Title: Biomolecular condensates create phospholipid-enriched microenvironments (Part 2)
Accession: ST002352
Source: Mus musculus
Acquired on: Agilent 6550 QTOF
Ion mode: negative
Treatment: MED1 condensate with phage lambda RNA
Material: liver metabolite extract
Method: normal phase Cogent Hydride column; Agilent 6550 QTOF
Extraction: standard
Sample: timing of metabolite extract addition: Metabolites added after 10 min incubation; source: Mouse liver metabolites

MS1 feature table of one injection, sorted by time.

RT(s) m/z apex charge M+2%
71 339.010 1.6e4 - -
71 351.007 1.6e4 - -
71 593.018 1.6e4 - -
71 384.014 1.6e4 - -
71 589.019 1.6e4 - -
71 394.997 1.6e4 - -
71 516.018 1.5e4 - -
71 475.013 1.5e4 - -
71 334.012 1.5e4 - -
71 451.015 1.5e4 - -
71 466.015 1.5e4 - -
71 769.026 1.5e4 - -
71 831.032 1.5e4 - -
71 783.029 1.4e4 - -
71 559.011 1.4e4 - -
71 793.029 1.4e4 - -
71 363.008 1.4e4 - -
71 434.014 1.4e4 - -
71 837.033 1.4e4 - -
71 781.029 1.4e4 - -
71 833.032 1.4e4 - -
71 845.031 1.3e4 - -
71 726.030 1.3e4 - -
71 702.029 1.3e4 - -
71 841.034 1.3e4 - -
71 674.026 1.3e4 - -
71 853.035 1.3e4 - -
71 840.038 1.2e4 - -
71 873.035 1.2e4 - -
71 909.038 1.2e4 - -
71 857.034 1.2e4 - -
71 708.033 1.2e4 - -
71 822.038 1.2e4 - -
71 879.037 1.2e4 - -
71 891.037 1.2e4 - -
72 189.003 4.3e4 - -
72 259.007 4.2e4 - -
72 393.192 3.3e4 - -
72 291.007 2.8e4 - -
72 325.004 2.8e4 - -
